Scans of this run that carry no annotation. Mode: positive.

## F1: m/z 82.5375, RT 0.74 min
81.0321:49 80.0335:100 79.9893:10 79.0177:16 78.0306:18 77.9934:13 77.0093:21 72.0056:10 71.0282:94 69.0248:18 67.0190:11 51.9840:11 50.9881:11 49.9873:18

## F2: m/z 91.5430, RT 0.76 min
89.0385:23 88.0215:3 86.0075:8 83.0384:3 82.0137:9 80.0337:100 77.0077:4 71.0280:71 68.9914:3 67.9977:11 67.0203:3 62.0228:15 55.9333:3 49.9873:11

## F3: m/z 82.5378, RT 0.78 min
81.0339:19 80.0828:14 80.0338:100 77.0136:14 72.0286:18 71.0280:85 69.9939:12 68.0170:13 67.9971:45 67.0205:16 62.0205:10 61.0220:12 56.9632:9 49.9864:56

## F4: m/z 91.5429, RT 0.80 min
89.0389:19 86.0067:9 83.0154:4 82.0148:7 80.0337:100 78.9955:4 78.0358:5 77.9925:4 71.0288:77 67.9967:9 62.0244:8 58.9967:13 56.9653:4 49.9879:16

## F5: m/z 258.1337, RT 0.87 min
258.1305:14 199.0556:1 172.0657:6 171.0621:100 156.0699:1 155.0669:21 139.0860:1

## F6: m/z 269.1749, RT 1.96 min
269.1729:100 192.0197:13 169.0614:12 167.0813:23 147.1198:12 128.9485:21 125.9838:12 113.0244:13 108.0453:12 107.0848:22 104.0559:13 95.0501:13 70.0403:19 65.0392:13

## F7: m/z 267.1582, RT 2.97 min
267.1550:100 185.9825:10 179.0662:8 165.0928:9 153.0879:7 119.0847:10 113.9601:7 107.0853:8 105.0729:11 105.0440:13 91.0544:14 83.0483:8 67.0522:9 57.0319:9

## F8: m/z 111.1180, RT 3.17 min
108.9569:44 103.0137:7 99.9478:52 97.0100:10 96.0088:32 90.9467:36 87.0030:100 85.0021:9 82.9962:7 81.9361:16 74.9959:6 72.9357:23 59.9294:8 55.9344:33

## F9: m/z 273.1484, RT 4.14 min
273.1483:100 221.1517:22 197.1335:20 188.9170:14 171.0434:20 144.0422:14 128.0609:15 128.0485:14 121.0638:15 115.0550:13 109.0281:13 99.0794:13 95.0868:22 91.0541:16

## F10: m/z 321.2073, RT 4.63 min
321.2030:100 319.1182:7 284.1245:19 269.1546:17 263.1646:9 224.1059:9 200.0670:13 175.1553:7 154.0658:9 133.0987:10 97.0628:7 91.0542:12 79.0538:14 74.0583:7

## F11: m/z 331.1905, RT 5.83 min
331.1877:100 329.1679:8 313.1864:10 307.1912:7 269.1863:13 212.1103:6 198.1054:8 171.0641:7 151.1162:6 125.0562:7 121.0985:9 113.0960:8 109.1010:14 91.0548:9

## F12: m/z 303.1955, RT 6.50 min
303.1914:100 285.1453:12 262.1766:14 247.1664:30 245.1530:22 229.0732:16 190.1697:12 135.1124:12 119.0822:12 106.0846:12 95.0844:17 93.0696:16 91.0531:21 84.0800:25

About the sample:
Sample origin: Stachybotrys
MS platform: Xevo G2 Q-Tof
Dataset: Stachybotrys at
